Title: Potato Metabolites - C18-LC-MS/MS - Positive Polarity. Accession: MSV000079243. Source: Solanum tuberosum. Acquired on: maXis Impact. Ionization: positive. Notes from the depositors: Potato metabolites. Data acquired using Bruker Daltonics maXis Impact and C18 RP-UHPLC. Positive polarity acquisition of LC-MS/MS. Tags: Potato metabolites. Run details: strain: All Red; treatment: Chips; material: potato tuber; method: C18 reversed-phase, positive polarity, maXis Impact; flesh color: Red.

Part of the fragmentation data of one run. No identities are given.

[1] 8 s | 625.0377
strong [>30%]: 622.029; 623.031
medium [10-30%]: 540.006
weak [<10%]: 245.937; 269.940; 274.931; 289.946; 290.933; 331.954; 333.949; 351.959; 352.939; 393.970; 413.977; 415.972; 455.989; 457.981; 475.993; 477.989; 478.996; 541.009; 558.013

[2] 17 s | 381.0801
strong [>30%]: 114.102; 193.093; 253.120; 271.127; 361.162; 362.145; 379.176; 381.078
medium [10-30%]: 109.075; 118.086; 137.019; 181.100; 198.127; 199.109; 200.090; 203.057; 217.115; 218.108; 219.104; 236.122; 283.127; 291.136

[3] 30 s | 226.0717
strong [>30%]: 135.091; 149.107; 150.115; 179.118; 209.128
medium [10-30%]: 109.075; 121.076; 136.099; 137.106; 151.119; 163.123; 191.118
weak [<10%]: 95.061; 108.068; 122.084; 123.090; 161.107; 162.116; 165.102; 178.110; 180.120; 210.130

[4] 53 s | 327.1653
strong [>30%]: 112.084; 114.102; 121.077; 134.094; 136.111; 147.089; 160.111; 163.085; 164.107; 179.081; 189.102; 197.128; 205.095; 206.126; 213.123; 223.154; 233.092; 235.108; 237.122; 307.128; 325.138; 325.178

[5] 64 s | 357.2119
strong [>30%]: 107.058; 112.086; 150.057; 163.039; 175.085; 179.080; 191.083; 209.177; 217.095; 251.101; 298.165; 339.157; 355.185
medium [10-30%]: 133.072; 158.088; 174.089; 179.116; 205.095; 208.133; 218.081; 234.075; 252.089

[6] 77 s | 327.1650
strong [>30%]: 163.123; 164.109; 180.102; 189.137; 190.087; 208.095; 237.160; 253.155; 264.122; 325.177
medium [10-30%]: 132.078; 162.096; 163.084; 178.084; 200.121; 203.118; 224.130; 232.099; 235.145; 254.156; 268.112; 325.149

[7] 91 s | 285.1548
strong [>30%]: 121.075; 180.066; 180.102; 208.061; 222.075
medium [10-30%]: 135.093; 152.075; 161.106; 162.086; 163.088; 177.104; 177.140; 181.107; 182.115; 195.149; 201.103; 204.064; 207.111; 221.131; 249.160; 267.168; 285.152

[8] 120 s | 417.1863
strong [>30%]: 148.113; 176.106; 249.123
medium [10-30%]: 149.116; 163.120; 175.123; 192.103; 195.076; 221.092; 229.133; 231.114; 256.136; 259.105; 285.121; 303.134; 315.137; 315.180; 319.157; 397.161; 398.155; 415.168; 417.187

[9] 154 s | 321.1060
strong [>30%]: 147.096; 162.090; 186.100; 226.101; 234.114; 268.109; 286.116; 319.162
medium [10-30%]: 108.044; 124.041; 138.113; 149.111; 161.067; 178.087; 187.089; 198.099; 204.106; 211.086; 215.108; 233.094; 240.115; 304.132

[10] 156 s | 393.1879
strong [>30%]: 148.076; 191.081; 288.134; 289.119; 331.140; 393.187
medium [10-30%]: 134.059; 146.061; 174.052; 175.088; 188.085; 189.103; 192.085; 215.121; 219.076; 243.115; 245.127; 290.119; 313.129; 316.130; 317.118; 359.136

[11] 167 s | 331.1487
strong [>30%]: 164.106; 208.097; 235.106; 236.090; 278.104
medium [10-30%]: 94.063; 108.045; 132.046; 160.073; 175.087; 180.099; 189.104; 193.132; 206.114; 209.100; 210.112; 234.074; 250.107; 260.090; 279.103; 313.154; 329.207

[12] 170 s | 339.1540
strong [>30%]: 159.056; 159.094; 162.080; 175.084; 176.099; 177.066; 178.072; 185.076; 189.105; 190.084; 217.098; 218.103; 235.109; 253.119; 321.138; 337.174; 339.154
medium [10-30%]: 123.041; 180.093; 207.116; 249.157; 279.146

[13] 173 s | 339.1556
strong [>30%]: 217.093; 235.108; 337.175; 339.159
medium [10-30%]: 148.078; 161.070; 164.103; 173.076; 180.097; 189.104; 192.125; 201.101; 203.080; 204.065; 210.137; 211.101; 218.091; 230.125; 237.157; 277.157; 320.146; 321.142

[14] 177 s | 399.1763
strong [>30%]: 122.061; 127.038; 135.089; 148.111; 160.112; 175.119; 204.105; 319.165; 320.169; 357.221
medium [10-30%]: 133.086; 134.058; 134.101; 192.064; 208.103; 228.119; 271.170; 276.097; 298.156; 335.166; 397.159; 397.200

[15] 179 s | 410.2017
strong [>30%]: 162.094; 392.190; 393.185; 410.203
medium [10-30%]: 137.071; 138.087; 147.058; 174.089; 178.081; 179.128; 188.076; 189.056; 205.100; 233.131; 239.089; 285.127; 315.129; 320.165; 339.132; 348.164; 351.151; 373.182

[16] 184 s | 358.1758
strong [>30%]: 144.080
medium [10-30%]: 163.119
weak [<10%]: 92.048; 106.070; 122.060; 124.089; 137.084; 145.084; 160.126; 161.116; 162.056; 164.074; 179.089; 182.093; 189.074; 194.078; 208.129; 218.086; 228.116; 240.142; 275.099; 356.189

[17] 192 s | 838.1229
strong [>30%]: 217.099; 622.028
medium [10-30%]: 144.082; 145.084; 623.030
weak [<10%]: 173.115; 218.096; 320.097; 349.148; 352.071; 363.034; 367.076; 404.026; 420.146; 477.980; 532.237; 540.050; 587.009; 621.962; 622.141; 624.028; 638.239

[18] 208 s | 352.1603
strong [>30%]: 108.044; 127.040; 133.076; 137.075; 145.078; 149.107; 152.073; 173.107; 191.119; 192.118; 207.114; 215.129; 216.101; 217.092; 219.113; 226.109; 263.136; 292.117; 293.151; 298.154; 335.159; 350.174

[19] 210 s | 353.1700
strong [>30%]: 148.071; 173.106; 175.094; 191.120; 204.109; 219.114; 263.139; 265.149; 351.155; 351.193; 353.168
medium [10-30%]: 136.076; 149.075; 161.110; 176.110; 189.100; 192.124; 217.100; 230.102; 251.104; 264.140; 335.158

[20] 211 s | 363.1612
strong [>30%]: 159.088; 161.107; 175.085; 189.103; 190.086; 201.100; 203.118; 217.096; 217.151; 257.120; 267.117; 271.107; 272.104; 288.126; 291.132; 299.143; 300.135; 303.134; 343.165; 345.147; 361.180; 363.157

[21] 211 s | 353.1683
strong [>30%]: 127.042; 163.089; 173.104; 174.091; 353.171
medium [10-30%]: 148.073; 161.102; 177.106; 189.103; 191.120; 194.080; 203.116; 204.086; 205.094; 206.105; 210.075; 225.107; 249.119; 277.118; 299.148; 338.213; 351.189

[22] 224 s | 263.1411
strong [>30%]: 123.044; 145.077; 146.083; 162.076; 163.088; 170.061; 216.114; 222.112; 244.109; 263.141
medium [10-30%]: 142.066; 147.093; 159.091; 161.107; 164.091; 171.065; 173.108; 174.114; 175.088; 175.124; 203.118; 215.108

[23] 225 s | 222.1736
strong [>30%]: 163.125
medium [10-30%]: 121.077; 122.084; 164.127
weak [<10%]: 94.067; 95.060; 107.060; 123.089; 133.077; 134.084; 135.091; 139.087; 140.090; 147.092; 148.101; 205.143; 222.173

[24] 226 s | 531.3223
strong [>30%]: 222.115; 293.189
medium [10-30%]: 223.118; 294.192; 531.321
weak [<10%]: 112.112; 123.045; 165.056; 224.121; 295.194

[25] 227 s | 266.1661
strong [>30%]: 123.046
medium [10-30%]: 112.113; 222.115
weak [<10%]: 84.081; 100.078; 105.035; 113.116; 119.050; 124.048; 129.139; 137.061; 165.057; 166.058; 223.118

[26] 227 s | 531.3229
strong [>30%]: 222.115; 293.189
medium [10-30%]: 223.118; 294.191; 531.323
weak [<10%]: 112.113; 123.044; 129.138; 165.056; 192.067; 222.172; 224.121; 265.157; 267.117; 276.164; 295.196; 310.226; 319.129; 367.269; 514.303; 528.258; 529.226

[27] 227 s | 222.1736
strong [>30%]: 163.125
medium [10-30%]: 121.076; 122.085; 164.128
weak [<10%]: 97.078; 123.044; 130.064; 133.077; 134.100; 135.095; 137.110; 139.092; 139.123; 147.092; 148.099; 149.109; 162.096; 169.085; 173.108; 175.092; 179.124; 181.092

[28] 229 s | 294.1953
strong [>30%]: 187.125; 189.140; 217.136; 235.147
medium [10-30%]: 149.108; 161.108; 173.108; 175.125; 188.129; 204.128; 205.134; 218.139; 229.147; 294.195
weak [<10%]: 145.077; 147.046; 147.095; 162.116; 176.131; 190.144; 236.150; 259.156

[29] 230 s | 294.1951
strong [>30%]: 111.044; 147.046; 175.124; 187.123; 189.110; 189.140; 217.134; 235.147
medium [10-30%]: 123.051; 148.098; 159.094; 161.109; 164.075; 173.071; 187.087; 194.086; 199.047; 201.103; 203.118; 204.125; 215.119; 221.099

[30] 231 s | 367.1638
strong [>30%]: 127.040; 132.082; 144.083; 159.091; 160.088; 178.088; 180.101; 192.067; 214.097; 224.133; 231.118; 248.101; 249.086; 262.106; 278.102; 283.179; 288.127; 306.139; 307.161; 308.114; 349.170; 365.177

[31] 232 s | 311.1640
strong [>30%]: 147.094; 161.109; 207.115; 225.125; 309.184; 311.167
medium [10-30%]: 134.090; 148.076; 156.067; 159.092; 160.081; 163.123; 173.108; 175.123; 179.120; 191.118; 208.116; 215.088; 215.123; 233.133; 237.127; 309.146

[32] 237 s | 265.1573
strong [>30%]: 133.078; 163.040; 175.088; 193.099; 265.160
medium [10-30%]: 95.062; 117.034; 123.046; 130.068; 131.057; 135.044; 145.032; 147.092; 151.089; 159.089; 161.076; 161.110; 178.100; 190.123; 222.116; 248.180; 249.164

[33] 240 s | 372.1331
strong [>30%]: 163.041
medium [10-30%]: 135.045; 145.030
weak [<10%]: 89.039; 107.051; 117.034; 136.047; 142.034; 146.033; 149.110; 152.067; 163.085; 164.045; 180.110; 181.050; 189.103; 193.135; 245.133; 253.124; 355.169

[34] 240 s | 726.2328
strong [>30%]: 163.041
medium [10-30%]: 164.044; 355.106
weak [<10%]: 145.030; 165.046; 181.053; 356.107; 374.077; 411.062; 585.116

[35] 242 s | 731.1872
strong [>30%]: 163.040; 377.087
medium [10-30%]: 164.043; 378.090
weak [<10%]: 185.019; 215.055; 236.102; 355.158; 374.074; 375.114; 375.175; 376.157; 377.168; 411.070; 429.070; 447.678; 536.215; 585.120; 728.330; 729.269; 729.281; 729.324

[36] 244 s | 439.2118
strong [>30%]: 162.055; 163.044; 437.199; 439.213
medium [10-30%]: 111.046; 127.040; 164.108; 166.089; 182.122; 187.092; 227.113; 231.114; 237.122; 244.100; 247.141; 259.146; 263.139; 266.106; 310.125; 330.142; 334.158; 388.152

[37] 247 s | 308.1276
strong [>30%]: 171.094; 183.092; 199.089; 200.096; 201.104; 213.105; 227.121; 231.116; 255.116; 273.126; 291.137
medium [10-30%]: 121.077; 145.077; 159.094; 184.099; 185.110; 186.080; 202.110; 214.106; 219.114; 225.106; 229.098

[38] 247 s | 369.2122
strong [>30%]: 86.067; 94.066; 110.062; 111.046; 130.050; 135.046; 144.081; 163.041; 171.095; 172.073; 175.089; 182.111; 194.101; 209.136; 243.165; 244.115; 250.145; 285.130; 309.196; 311.158; 327.140; 367.187

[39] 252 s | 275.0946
strong [>30%]: 107.051; 121.076; 135.090; 136.091; 139.042; 148.088; 149.064; 150.095; 159.091; 163.084; 173.111; 175.090; 186.067; 188.127; 189.102; 189.142; 190.137; 203.118; 217.093; 228.099; 229.100; 231.121

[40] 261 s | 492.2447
strong [>30%]: 432.223; 492.243
medium [10-30%]: 124.036; 127.036; 147.040; 148.114; 173.107; 178.100; 247.139; 265.133; 277.116; 278.116; 315.157; 327.178; 355.163; 363.167; 377.165; 433.223; 457.211; 474.228; 490.223; 490.275

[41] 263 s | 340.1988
strong [>30%]: 110.063; 135.091; 137.108; 144.085; 147.044; 147.091; 148.111; 151.087; 151.123; 163.121; 168.087; 181.134; 193.085; 207.078; 211.148; 225.130; 251.178; 265.193; 281.154; 295.202; 305.153; 338.177

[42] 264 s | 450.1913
strong [>30%]: 215.071; 243.067; 271.061
medium [10-30%]: 149.024; 244.072
weak [<10%]: 97.030; 127.039; 130.052; 130.096; 144.081; 148.112; 161.068; 202.088; 215.123; 216.074; 216.106; 240.102; 272.067; 283.134; 303.132; 313.117; 448.211

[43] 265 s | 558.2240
strong [>30%]: 147.046; 248.115
medium [10-30%]: 148.047; 196.102; 204.111; 230.101; 266.123; 293.108; 556.254
weak [<10%]: 111.046; 127.038; 134.097; 158.094; 163.041; 165.056; 182.085; 188.072; 192.104; 222.113; 341.154; 342.188; 376.161

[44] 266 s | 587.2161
strong [>30%]: 147.044
medium [10-30%]: 130.051; 148.045; 189.065; 194.084; 200.092; 211.077; 221.094; 231.099; 260.081; 278.086; 293.104; 295.111; 314.115; 319.127; 361.161; 424.156; 503.238; 570.261; 571.261; 584.309; 585.280

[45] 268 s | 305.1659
strong [>30%]: 111.046; 120.083; 133.074; 134.063; 146.064; 148.077; 157.076; 189.105; 193.063; 201.106; 213.106; 217.102; 228.116; 246.118; 263.106; 289.161; 303.150
medium [10-30%]: 132.075; 151.087; 183.099; 228.109; 259.118

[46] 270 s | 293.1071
strong [>30%]: 119.051; 147.046
medium [10-30%]: 91.055; 148.048
weak [<10%]: 85.030; 111.044; 117.052; 120.053; 135.064; 146.086; 146.102; 162.056; 163.128; 173.106; 203.121; 206.105; 217.129; 233.130; 250.120; 277.117; 291.174; 291.214

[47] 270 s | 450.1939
strong [>30%]: 134.098; 148.114; 325.158; 327.140; 355.135; 369.151
medium [10-30%]: 160.077; 162.095; 176.110; 202.089; 215.073; 216.104; 244.104; 260.099; 283.149; 297.167; 299.144; 313.121; 356.139; 379.132; 397.144; 448.216

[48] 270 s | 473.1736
strong [>30%]: 147.047; 293.103
medium [10-30%]: 119.050; 127.038; 148.050; 162.092; 214.093; 222.123; 253.158; 268.166; 275.138; 303.146; 330.135; 463.715; 471.255
weak [<10%]: 219.117; 231.097; 236.107; 242.093; 294.114; 319.157; 426.206

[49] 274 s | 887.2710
strong [>30%]: 271.063
medium [10-30%]: 272.066; 433.116; 725.215
weak [<10%]: 86.062; 114.108; 147.044; 221.098; 233.101; 273.064; 293.110; 415.116; 434.123; 519.680; 579.170; 726.219; 727.229; 870.311; 884.331; 885.369; 885.392; 887.269

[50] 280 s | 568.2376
strong [>30%]: 147.045; 566.257
medium [10-30%]: 121.030; 127.041; 147.087; 163.041; 178.091; 180.108; 182.120; 191.117; 205.100; 216.124; 238.117; 244.127; 256.122; 312.141; 314.140; 318.149; 405.168; 550.187; 552.264; 565.263

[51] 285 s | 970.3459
strong [>30%]: 354.135
medium [10-30%]: 147.045; 293.103; 336.125; 355.138; 516.188; 970.338
weak [<10%]: 111.046; 228.102; 294.106; 311.092; 337.120; 356.141; 396.147; 498.177; 499.179; 517.191; 518.196; 646.230; 678.245; 808.286; 809.286

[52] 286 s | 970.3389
strong [>30%]: 354.135; 516.188
medium [10-30%]: 147.045; 293.103; 336.123; 355.138; 970.340
weak [<10%]: 148.048; 228.104; 229.111; 271.061; 294.106; 311.091; 337.123; 356.143; 433.116; 498.176; 499.177; 517.194; 518.190; 808.281; 809.283

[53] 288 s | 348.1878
strong [>30%]: 123.044; 222.114
medium [10-30%]: 124.047; 165.054; 223.116; 293.188
weak [<10%]: 100.078; 111.049; 112.114; 129.140; 137.060; 161.070; 163.085; 167.112; 183.085; 201.099; 221.091; 221.129; 250.140; 276.162; 294.189; 310.214

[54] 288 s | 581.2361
strong [>30%]: 147.044; 289.141
medium [10-30%]: 293.104
weak [<10%]: 119.049; 127.038; 148.049; 161.106; 165.055; 169.050; 175.123; 200.114; 213.093; 217.102; 242.132; 271.060; 271.128; 275.096; 290.140; 294.103; 392.157; 459.201; 579.263

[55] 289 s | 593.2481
strong [>30%]: 147.046; 301.152; 593.248
medium [10-30%]: 256.132; 271.061; 273.158; 293.104
weak [<10%]: 127.039; 148.046; 149.048; 180.067; 184.056; 193.052; 214.106; 242.106; 278.138; 287.148; 302.148; 506.194; 539.223; 590.291; 591.257

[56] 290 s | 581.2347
strong [>30%]: 147.044; 148.048; 271.063; 289.143; 293.107; 579.240; 579.277
medium [10-30%]: 186.078; 192.066; 209.093; 266.147; 269.121; 271.123; 287.141; 359.153; 369.171; 400.161; 431.169; 505.209; 564.197; 573.232; 579.337

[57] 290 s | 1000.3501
strong [>30%]: 354.136; 516.188; 1000.348
medium [10-30%]: 111.043; 147.045; 177.055; 271.062; 294.105; 323.114; 336.127; 355.138; 356.139; 384.149; 433.113; 517.195
weak [<10%]: 127.037; 228.096; 293.104; 324.118; 325.114; 997.402; 998.410

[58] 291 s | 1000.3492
strong [>30%]: 323.114; 354.135; 355.134
medium [10-30%]: 147.046; 177.055; 271.060; 336.124; 384.146; 498.178; 516.188; 838.288; 1000.347
weak [<10%]: 83.048; 111.044; 228.100; 293.102; 337.124; 356.139; 499.181; 517.197; 839.288; 872.366

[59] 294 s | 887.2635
strong [>30%]: 271.062
medium [10-30%]: 272.065; 433.114; 725.209
weak [<10%]: 273.067; 434.117; 726.212; 727.215; 887.263

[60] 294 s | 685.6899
strong [>30%]: 129.102; 147.044; 206.082; 271.061
medium [10-30%]: 127.040; 130.051; 137.072; 148.050; 165.022; 205.092; 229.127; 245.123; 293.100; 311.190; 317.139; 340.685; 348.146; 453.160; 506.224; 558.255; 643.321; 683.252

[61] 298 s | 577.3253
strong [>30%]: 120.080; 129.103; 147.045; 187.109; 211.125; 341.145; 570.326; 571.325
medium [10-30%]: 127.038; 130.107; 147.080; 183.152; 188.119; 226.117; 244.131; 264.109; 271.065; 285.121; 298.125; 376.738; 404.185; 466.232

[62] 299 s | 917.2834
strong [>30%]: 271.064
medium [10-30%]: 272.067; 301.074; 433.118; 755.227
weak [<10%]: 147.046; 273.070; 302.078; 434.120; 463.130; 756.233; 757.237; 917.282

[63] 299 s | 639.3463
strong [>30%]: 147.046; 219.151; 222.114; 271.064; 291.178; 293.189; 637.299; 639.344
medium [10-30%]: 114.104; 148.044; 150.132; 159.094; 165.056; 208.066; 242.140; 450.174; 522.200; 547.193; 556.217; 619.299; 621.347; 622.329
